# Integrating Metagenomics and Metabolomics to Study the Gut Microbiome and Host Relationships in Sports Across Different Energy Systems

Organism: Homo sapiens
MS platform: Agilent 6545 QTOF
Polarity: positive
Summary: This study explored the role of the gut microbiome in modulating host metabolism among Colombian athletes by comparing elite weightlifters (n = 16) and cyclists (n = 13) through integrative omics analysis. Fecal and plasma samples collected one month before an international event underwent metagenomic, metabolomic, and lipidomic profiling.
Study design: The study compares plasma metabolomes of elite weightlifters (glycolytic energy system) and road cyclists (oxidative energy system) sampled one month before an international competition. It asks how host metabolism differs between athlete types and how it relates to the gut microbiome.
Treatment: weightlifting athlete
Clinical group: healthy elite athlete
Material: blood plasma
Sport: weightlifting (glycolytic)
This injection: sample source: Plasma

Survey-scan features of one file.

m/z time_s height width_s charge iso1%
770.516 958 1.9e3 14 - -
734.645 958 1.8e3 7 - -
536.167 958 1.4e3 9 - -
675.508 958 1.3e3 11 - -
540.500 959 6.2e3 5 - -
800.605 959 2.4e3 9 - -
277.217 959 2.1e3 12 - -
133.101 959 2.0e3 15 - -
403.358 959 1.9e3 4 - -
746.675 959 1.6e3 9 - -
857.722 959 1.2e3 7 - -
474.314 960 7.4e3 5 - -
557.457 960 6.1e3 3 - -
207.175 960 5.0e3 3 - -
824.652 960 2.7e3 41 - -
105.070 960 1.7e3 4 - -
612.557 961 5.4e3 5 1 48
828.605 961 3.8e3 5 - -
773.651 961 3.0e3 16 - -
399.251 961 1.8e3 8 - -
119.086 961 1.7e3 21 - -
393.322 961 1.4e3 13 - -
537.414 962 2.2e3 5 - -
806.424 962 1.7e3 8 - -
264.269 962 1.6e3 6 - -
706.538 962 1.6e3 6 - -
177.112 962 1.6e3 8 - -
888.519 962 1.3e3 6 - -
897.455 963 2.6e3 160 - -
597.511 963 1.5e3 7 - -
700.525 964 3.9e3 8 - -
922.475 964 1.6e3 5 - -
825.659 964 1.6e3 9 - -
878.484 964 1.5e3 41 - -
721.591 964 1.4e3 12 - -
284.295 965 7.5e3 4 - -
614.600 965 3.7e3 7 - -
720.555 965 2.6e3 66 1 54
735.624 965 1.3e3 11 - -
798.630 966 6.0e3 76 - -
677.560 966 4.2e3 29 - -
433.369 966 3.7e3 8 - -
689.491 966 2.5e3 4 - -
415.358 966 2.4e3 5 - -
825.611 966 1.3e3 13 - -
735.574 967 6.7e3 141 - -
523.436 967 6.0e3 4 - -
833.647 967 5.5e3 11 - -
656.496 967 5.2e3 5 - -
491.372 967 4.0e3 5 - -
764.582 967 3.4e3 7 - -
844.623 967 3.2e3 39 1 59
748.585 967 2.6e3 29 - -
740.558 967 2.6e3 32 - -
831.630 967 2.4e3 18 - -
768.493 967 2.4e3 11 - -
738.544 967 2.4e3 31 - -
826.563 967 2.1e3 36 - -
750.592 967 2.0e3 9 - -
840.586 967 1.7e3 4 - -
336.326 967 1.7e3 16 - -
304.333 967 1.7e3 9 - -
517.388 967 1.4e3 12 - -
993.752 967 1.4e3 9 - -
849.654 967 1.3e3 11 - -
816.591 968 7.9e3 6 - -
858.601 968 6.9e3 36 1 48
752.558 968 6.7e3 74 1 50
848.550 968 6.4e3 50 - -
575.468 968 6.4e3 4 1 42
821.622 968 4.0e3 140 - -
447.346 968 3.7e3 9 - -
822.597 968 3.6e3 25 1 57
835.664 968 3.4e3 37 - -
757.591 968 3.2e3 4 - -
561.488 968 3.2e3 18 - -
779.578 968 2.7e3 32 - -
1096.748 968 2.3e3 4 - -
283.264 968 2.2e3 15 - -
739.547 968 2.0e3 20 - -
875.651 968 1.9e3 44 - -
847.545 968 1.9e3 19 - -
792.703 968 1.7e3 17 - -
698.657 968 1.7e3 11 - -
880.579 968 1.4e3 14 - -
593.478 969 6.0e3 5 - -
751.549 969 5.3e3 50 - -
789.563 969 3.9e3 9 - -
824.613 969 2.9e3 95 - -
850.562 969 2.7e3 51 - -
850.667 969 2.5e3 160 - -
741.564 969 2.2e3 15 - -
496.416 969 1.9e3 18 - -
122.054 969 1.7e3 15 - -
680.484 969 1.5e3 18 - -
520.437 969 1.5e3 12 - -
667.481 970 3.8e3 4 2 72
116.972 970 2.5e3 28 - -
678.562 970 2.0e3 27 - -
920.467 970 2.0e3 94 - -
